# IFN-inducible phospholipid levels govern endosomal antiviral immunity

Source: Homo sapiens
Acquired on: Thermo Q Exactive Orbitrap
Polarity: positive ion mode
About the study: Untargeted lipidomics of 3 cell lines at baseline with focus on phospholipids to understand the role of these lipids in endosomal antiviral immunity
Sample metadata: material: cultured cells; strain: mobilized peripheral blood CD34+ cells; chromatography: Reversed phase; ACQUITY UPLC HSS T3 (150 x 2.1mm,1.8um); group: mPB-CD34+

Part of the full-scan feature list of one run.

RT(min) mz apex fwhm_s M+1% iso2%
7.11 200.1645 1.6e4 13 - -
7.11 216.1597 8.2e3 7 - -
7.11 227.2116 6.7e3 7 - -
7.11 273.1671 6.5e3 18 - -
7.13 582.4569 9.3e3 4 - -
7.14 642.5151 7.1e4 5 40 -
7.14 636.4595 2.5e4 9 - -
7.14 628.9585 8.3e3 36 - -
7.14 746.5645 7.3e3 13 - -
7.16 257.2670 8.3e3 47 - -
7.16 222.2199 7.2e3 11 - -
7.17 876.6609 1.9e4 7 - -
7.17 132.1219 1.1e4 31 - -
7.17 450.9369 8.1e3 7 - -
7.19 270.2792 2.7e4 9 - -
7.19 394.3106 2.1e4 4 - -
7.19 395.3117 2.1e4 154 - -
7.19 311.2946 9.8e3 40 - -
7.19 447.3469 8.6e3 9 - -
7.19 196.1810 7.6e3 13 - -
7.19 164.1436 7.0e3 17 - -
7.19 348.3664 6.7e3 13 - -
7.20 554.1763 5.0e4 5 - -
7.20 482.3243 4.7e4 5 - -
7.20 791.5623 4.0e4 92 34 -
7.20 595.2026 3.5e4 4 - -
7.20 371.1013 2.8e4 5 - -
7.20 417.3361 1.3e4 5 - -
7.20 483.4080 8.9e3 13 - -
7.20 285.2255 6.9e3 29 - -
7.20 332.8941 6.7e3 18 - -
7.22 218.1906 6.2e3 8 - -
7.23 598.4888 7.1e4 4 36 -
7.23 354.3367 5.8e4 11 26 -
7.23 336.3261 4.3e4 9 - -
7.23 376.3187 3.9e4 11 - -
7.23 151.0967 9.6e3 26 - -
7.23 197.2108 8.7e3 25 - -
7.23 392.2877 8.1e3 22 - -
7.23 247.0040 6.5e3 11 - -
7.23 183.1942 6.2e3 9 - -
7.25 405.3687 4.1e4 11 28 -
7.25 364.3421 1.7e4 13 - -
7.25 832.6352 1.4e4 4 - -
7.25 249.2666 1.4e4 43 - -
7.25 769.5452 1.3e4 4 - -
7.25 441.4415 1.2e4 11 - -
7.25 369.2975 8.4e3 10 - -
7.25 182.1653 7.2e3 20 - -
7.25 273.1671 7.2e3 18 - -
7.25 221.2336 6.9e3 13 - -
7.26 168.1747 9.9e3 20 - -
7.26 476.3066 7.2e3 17 - -
7.28 249.2644 9.8e3 24 - -
7.28 184.1827 7.2e3 4 - -
7.28 214.1803 7.0e3 10 - -
7.28 227.2117 6.7e3 5 - -
7.29 239.2482 1.8e4 20 - -
7.29 747.5316 1.5e4 6 94 -
7.29 532.9399 1.1e4 15 - -
7.29 195.0878 7.5e3 30 - -
7.29 314.2687 7.1e3 11 - -
7.29 372.3191 6.8e3 9 - -
7.32 554.4629 8.1e4 5 37 -
7.32 282.2543 1.2e4 211 - -
7.32 789.6156 1.1e4 11 - -
7.32 225.1849 8.5e3 19 - -
7.32 725.5205 2.9e4 4 64 -
7.32 141.0915 9.2e3 11 - -
7.32 370.2950 8.8e3 7 - -
7.32 428.3849 8.2e3 11 - -
7.32 165.1388 6.5e3 9 - -
7.32 784.5835 6.0e3 9 - -
7.35 704.0092 2.3e4 7 - -
7.35 349.2377 1.2e4 16 - -
7.35 127.1193 8.5e3 16 - -
7.35 263.2372 7.1e3 27 - -
7.35 474.2681 6.9e3 6 - -
7.35 266.2436 5.9e3 7 - -
7.35 170.1289 8.5e4 602 - -
7.35 331.2844 1.2e4 5 - -
7.35 490.3739 8.7e3 6 - -
7.35 238.2278 8.4e3 25 - -
7.35 185.1730 7.2e3 9 - -
7.35 332.2905 7.0e3 11 - -
7.38 132.1332 3.5e4 38 - -
7.38 313.2737 2.7e4 18 - -
7.38 141.1331 2.0e4 31 - -
7.38 282.2792 1.9e4 8 - -
7.38 230.1398 8.6e3 16 - -
7.38 365.1053 7.6e3 18 - -
7.38 232.1446 7.1e3 14 - -
7.38 353.2663 7.9e4 7 17 -
7.38 744.5835 1.8e4 6 - -
7.38 347.3156 1.3e4 9 - -
7.38 369.2405 1.2e4 4 - -
7.38 155.1069 9.0e3 73 - -
7.38 252.2279 7.9e3 29 - -
7.38 157.0973 6.9e3 23 - -
7.38 282.9495 6.1e3 9 - -
